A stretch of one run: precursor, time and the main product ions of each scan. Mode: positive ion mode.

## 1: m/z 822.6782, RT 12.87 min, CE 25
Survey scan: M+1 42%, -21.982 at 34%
822.6792 | 100 / 184.0734 | 48 / 86.0971 | 2 / 157.1189 | 2 / 549.4338 | 2 / 444.4925 | 2 / 489.7480 | 2 / 581.7799 | 1 / 686.4794 | 1 / 104.1077 | 1 / 542.4401 | 1 / 288.9247 | 1 / 506.7717 | 1 / 75.0868 | 1 / 178.0706 | 1 / 258.8663 | 1 / 456.4565 | 1 / 84.0989 | 1

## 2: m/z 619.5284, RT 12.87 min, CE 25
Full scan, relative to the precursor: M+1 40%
619.5262 | 100 / 336.3157 | 8 / 117.0214 | 8 / 81.9819 | 8

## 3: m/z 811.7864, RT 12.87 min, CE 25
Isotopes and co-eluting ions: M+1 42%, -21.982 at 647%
811.7852 | 100 / 184.0734 | 5 / 382.2203 | 4 / 628.6038 | 3 / 623.0010 | 3 / 211.2074 | 3

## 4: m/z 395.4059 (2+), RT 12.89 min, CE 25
386.8923 | 100 / 395.4054 | 92 / 387.3936 | 32 / 337.8497 | 16 / 97.4819 | 16 / 386.8433 | 6 / 204.0741 | 4 / 143.4221 | 4 / 400.2098 | 4 / 223.1257 | 4 / 172.4610 | 4 / 106.9334 | 4 / 247.4359 | 3 / 111.6716 | 3 / 155.6947 | 3 / 76.1519 | 3 / 151.3103 | 3

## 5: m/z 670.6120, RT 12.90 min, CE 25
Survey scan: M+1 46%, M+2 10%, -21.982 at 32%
670.6113 | 100 / 345.2987 | 1

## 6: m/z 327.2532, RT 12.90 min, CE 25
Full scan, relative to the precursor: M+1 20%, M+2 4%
327.2526 | 100 / 127.1120 | 65 / 89.0605 | 64 / 95.0860 | 40 / 133.0861 | 35 / 83.0860 | 27 / 87.9787 | 23 / 109.1011 | 21

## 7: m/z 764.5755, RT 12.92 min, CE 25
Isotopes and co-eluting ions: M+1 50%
102.1283 | 100 / 97.4795 | 7 / 97.4863 | 3 / 467.4234 | 3

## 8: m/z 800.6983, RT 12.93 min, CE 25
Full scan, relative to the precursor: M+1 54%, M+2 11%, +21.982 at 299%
620.6354 | 100 / 184.0741 | 59 / 284.2962 | 22 / 638.6378 | 21 / 498.3243 | 18 / 354.3739 | 14 / 126.9136 | 14 / 303.1898 | 11 / 317.1382 | 10 / 186.9350 | 10 / 87.0173 | 10

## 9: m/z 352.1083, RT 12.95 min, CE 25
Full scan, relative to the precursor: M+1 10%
102.1283 | 100 / 97.4808 | 3 / 145.0176 | 2

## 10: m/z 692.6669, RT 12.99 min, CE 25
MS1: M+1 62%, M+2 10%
264.2688 | 100 / 630.6156 | 17 / 579.3534 | 13 / 579.2610 | 12 / 282.2778 | 10 / 547.6946 | 7 / 561.1391 | 7 / 83.9214 | 7 / 473.0040 | 6

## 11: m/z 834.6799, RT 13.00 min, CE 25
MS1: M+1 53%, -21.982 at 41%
834.6800 | 100 / 835.0109 | 1 / 834.3525 | 1 / 834.4185 | 1

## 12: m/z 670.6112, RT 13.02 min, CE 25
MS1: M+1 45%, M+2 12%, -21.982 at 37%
670.6113 | 100 / 670.3777 | 1

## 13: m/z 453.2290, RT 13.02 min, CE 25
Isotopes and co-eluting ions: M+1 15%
102.1283 | 100 / 97.4794 | 10 / 97.4862 | 6 / 239.1498 | 3 / 250.6401 | 3 / 269.4999 | 3 / 250.5513 | 3

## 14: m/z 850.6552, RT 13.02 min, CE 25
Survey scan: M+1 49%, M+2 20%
850.6533 | 100 / 164.0087 | 10 / 709.6073 | 7 / 120.9667 | 5 / 687.6307 | 4 / 184.0740 | 3 / 807.5845 | 2 / 792.4297 | 2 / 259.0986 | 2 / 332.4137 | 1

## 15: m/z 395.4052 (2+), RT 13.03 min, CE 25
395.4054 | 100 / 386.8921 | 78 / 387.3931 | 39 / 337.8493 | 16 / 97.4818 | 15 / 123.0927 | 5 / 732.7389 | 5 / 522.5956 | 4 / 97.4874 | 4 / 338.3530 | 3 / 198.1606 | 3 / 87.1348 | 3 / 421.9875 | 3 / 94.8957 | 3 / 149.8684 | 3 / 124.9966 | 3 / 121.2383 | 2

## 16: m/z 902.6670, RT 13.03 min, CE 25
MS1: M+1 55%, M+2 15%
834.6801 | 100 / 165.0006 | 6 / 856.6464 | 5 / 834.5245 | 4 / 229.9099 | 3

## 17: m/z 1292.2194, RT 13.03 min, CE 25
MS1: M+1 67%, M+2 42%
670.6118 | 100 / 644.5948 | 52 / 486.1500 | 4 / 226.7500 | 3 / 162.0979 | 3 / 80.9484 | 3 / 161.0410 | 3

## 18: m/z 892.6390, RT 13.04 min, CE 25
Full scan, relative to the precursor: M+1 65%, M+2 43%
834.6794 | 100 / 146.9819 | 3 / 709.6089 | 2

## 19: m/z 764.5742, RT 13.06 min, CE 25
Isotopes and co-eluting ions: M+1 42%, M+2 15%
102.1283 | 100 / 97.4827 | 3

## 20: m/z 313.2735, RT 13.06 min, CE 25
313.2734 | 100 / 95.0859 | 78 / 109.1012 | 58 / 149.8220 | 53 / 85.1016 | 53 / 151.8875 | 46

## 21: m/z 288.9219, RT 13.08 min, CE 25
90.9772 | 100 / 220.9346 | 42 / 97.4794 | 14 / 97.4861 | 7 / 230.0537 | 5 / 201.5363 | 5 / 120.1641 | 4 / 87.7105 | 4

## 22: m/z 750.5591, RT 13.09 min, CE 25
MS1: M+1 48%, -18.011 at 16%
88.1127 | 100 / 482.0367 | 5 / 184.0741 | 4 / 401.3232 | 4 / 466.2933 | 4 / 579.2571 | 4 / 367.9301 | 4 / 214.9125 | 4 / 272.7653 | 3

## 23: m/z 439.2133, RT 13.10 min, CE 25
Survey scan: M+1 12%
102.1283 | 100 / 88.1128 | 50 / 217.1195 | 6 / 260.7242 | 6

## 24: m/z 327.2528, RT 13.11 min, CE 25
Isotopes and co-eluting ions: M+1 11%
327.2513 | 100 / 127.1122 | 44 / 109.1018 | 40 / 81.0705 | 28 / 89.0606 | 27 / 95.0859 | 27 / 121.1022 | 23 / 271.2255 | 22 / 298.2454 | 20 / 170.0888 | 19

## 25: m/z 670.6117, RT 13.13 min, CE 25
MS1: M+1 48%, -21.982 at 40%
670.6116 | 100 / 97.4828 | 2

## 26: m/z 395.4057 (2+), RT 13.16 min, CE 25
386.8924 | 100 / 395.4059 | 94 / 387.3942 | 28 / 97.4834 | 15 / 337.8501 | 10 / 732.7438 | 7 / 488.5995 | 4 / 87.9556 | 4 / 553.9878 | 3 / 115.4940 | 3

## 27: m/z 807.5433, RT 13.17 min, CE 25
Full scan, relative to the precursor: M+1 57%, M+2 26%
807.5412 | 100 / 145.1293 | 2 / 203.8536 | 2 / 151.9093 | 2 / 230.8119 | 2 / 277.0198 | 2 / 236.8512 | 2 / 174.2055 | 2 / 127.9266 | 2

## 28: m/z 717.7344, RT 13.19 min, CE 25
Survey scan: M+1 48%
593.6348 | 100 / 125.1077 | 94 / 717.7316 | 21 / 501.9895 | 7 / 289.7794 | 7 / 641.2216 | 6

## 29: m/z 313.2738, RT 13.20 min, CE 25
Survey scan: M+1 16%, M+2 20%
313.2735 | 100 / 95.0859 | 55 / 81.0705 | 51 / 271.2275 | 38 / 109.9021 | 32

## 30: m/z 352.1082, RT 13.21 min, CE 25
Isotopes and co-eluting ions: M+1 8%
102.1283 | 100 / 251.7561 | 4 / 117.8699 | 3 / 79.0477 | 3

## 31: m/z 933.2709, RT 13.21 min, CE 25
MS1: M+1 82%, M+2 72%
97.4827 | 100 / 625.9007 | 16 / 246.8798 | 15 / 196.6762 | 14 / 104.7607 | 14

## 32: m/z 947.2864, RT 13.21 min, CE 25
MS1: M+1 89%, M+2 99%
184.0737 | 100 / 877.5944 | 84 / 211.1927 | 81 / 442.8033 | 75 / 526.4211 | 73 / 753.3257 | 73 / 878.5444 | 72 / 781.9894 | 72 / 729.9828 | 69 / 308.2556 | 66 / 452.9451 | 66 / 78.9779 | 53

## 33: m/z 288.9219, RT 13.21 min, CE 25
90.9773 | 100 / 220.9340 | 39 / 97.4789 | 8 / 97.4853 | 7 / 143.3761 | 5 / 95.8240 | 3 / 240.8409 | 3 / 148.7969 | 3 / 75.5217 | 3 / 114.1612 | 3

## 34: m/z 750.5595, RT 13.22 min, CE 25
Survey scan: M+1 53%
88.1128 | 100 / 184.0741 | 7 / 302.2521 | 6 / 693.2859 | 6 / 736.5769 | 5 / 604.9094 | 5 / 553.2002 | 5 / 548.6138 | 4 / 179.8743 | 4

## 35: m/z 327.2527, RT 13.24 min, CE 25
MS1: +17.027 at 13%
327.2511 | 100 / 109.1016 | 46 / 127.1118 | 41 / 89.0604 | 40 / 133.0860 | 38 / 81.0704 | 30 / 95.0860 | 27 / 121.1014 | 23 / 100.9455 | 18

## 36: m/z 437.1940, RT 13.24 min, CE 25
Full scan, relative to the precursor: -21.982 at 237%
437.1926 | 100 / 97.4813 | 28 / 230.7219 | 9 / 139.3509 | 6 / 144.7416 | 6 / 266.5588 | 6 / 288.3193 | 6 / 155.6006 | 6 / 126.5382 | 5 / 221.5770 | 5

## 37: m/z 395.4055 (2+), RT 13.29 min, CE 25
395.4057 | 100 / 386.8920 | 98 / 387.3944 | 33 / 337.8497 | 9 / 732.7454 | 5 / 97.4809 | 4 / 715.7208 | 3 / 714.1973 | 3 / 338.3499 | 3 / 702.5397 | 3 / 123.0930 | 3 / 326.2815 | 3 / 159.9781 | 3 / 460.1137 | 3

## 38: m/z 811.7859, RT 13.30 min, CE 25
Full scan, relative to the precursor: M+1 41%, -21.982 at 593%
811.7857 | 100 / 269.0903 | 3 / 556.3340 | 2 / 738.3928 | 2 / 331.8684 | 2

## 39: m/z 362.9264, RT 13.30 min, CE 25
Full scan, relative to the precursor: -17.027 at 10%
90.9772 | 100 / 158.9638 | 82 / 294.8792 | 45 / 357.1513 | 39 / 266.2867 | 38 / 88.1010 | 36 / 151.0178 | 33 / 324.8992 | 32

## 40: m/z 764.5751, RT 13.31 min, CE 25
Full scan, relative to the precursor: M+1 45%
102.1283 | 100 / 478.9159 | 3 / 166.9457 | 2

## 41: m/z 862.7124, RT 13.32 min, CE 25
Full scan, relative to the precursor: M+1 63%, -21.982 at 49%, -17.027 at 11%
862.7111 | 100 / 95.8573 | 5 / 406.8398 | 1 / 582.7516 | 1 / 453.3372 | 1 / 105.9682 | 1 / 195.9407 | 1

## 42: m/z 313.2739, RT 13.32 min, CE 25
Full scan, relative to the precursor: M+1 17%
313.2733 | 100 / 109.1013 | 56 / 83.0861 | 50 / 171.1599 | 47 / 218.9858 | 47 / 182.0565 | 44

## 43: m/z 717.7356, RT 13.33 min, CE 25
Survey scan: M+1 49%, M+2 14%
593.6344 | 100 / 125.1077 | 99 / 717.7307 | 22 / 674.6917 | 15 / 344.7079 | 6 / 337.1246 | 5 / 245.0689 | 4

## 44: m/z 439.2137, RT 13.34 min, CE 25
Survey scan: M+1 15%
102.1283 | 100 / 88.1126 | 38 / 97.4807 | 24 / 280.3554 | 6 / 117.8641 | 5 / 259.4126 | 5 / 97.7239 | 5 / 100.5145 | 5

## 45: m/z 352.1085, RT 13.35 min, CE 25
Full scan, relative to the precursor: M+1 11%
102.1283 | 100 / 97.4798 | 6 / 97.4856 | 4 / 80.9489 | 2 / 119.5892 | 2 / 80.1199 | 2 / 101.7039 | 2 / 116.5331 | 2

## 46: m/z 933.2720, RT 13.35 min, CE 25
594.0283 | 100 / 802.0667 | 80 / 134.8394 | 79 / 279.2710 | 75

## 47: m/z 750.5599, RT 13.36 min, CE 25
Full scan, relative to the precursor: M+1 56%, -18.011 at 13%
88.1128 | 100 / 579.3337 | 11 / 97.4813 | 5 / 76.0850 | 4

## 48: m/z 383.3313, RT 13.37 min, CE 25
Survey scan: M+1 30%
383.3306 | 100 / 243.2036 | 5 / 81.0706 | 5 / 239.8300 | 5 / 95.0867 | 4

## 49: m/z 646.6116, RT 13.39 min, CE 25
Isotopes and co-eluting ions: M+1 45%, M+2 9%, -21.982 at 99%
646.6112 | 100 / 97.4812 | 1

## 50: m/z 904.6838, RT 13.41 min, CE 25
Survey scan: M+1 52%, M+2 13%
836.6948 | 100 / 579.2880 | 18 / 858.6568 | 9 / 92.9661 | 7 / 145.8268 | 6 / 110.8623 | 5 / 272.8763 | 5

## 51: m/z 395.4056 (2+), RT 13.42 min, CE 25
395.4052 | 100 / 386.8922 | 100 / 387.3927 | 33 / 337.8496 | 13 / 732.7463 | 7 / 97.4836 | 6 / 522.5956 | 5 / 703.6345 | 3 / 570.1115 | 3 / 273.4722 | 3 / 259.2016 | 3 / 76.1019 | 3 / 81.3959 | 3

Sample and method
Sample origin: Homo sapiens
Instrument: Thermo Q Exactive Orbitrap
This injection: a blank or control run
Sample: medium: DMEM with 10% fetal bovine serum; genotype: control shRNA (shNC); strain: RCC4; method: positive ion mode; extract: methanol-chloroform lipid extraction; material: renal cancer cells
Dataset: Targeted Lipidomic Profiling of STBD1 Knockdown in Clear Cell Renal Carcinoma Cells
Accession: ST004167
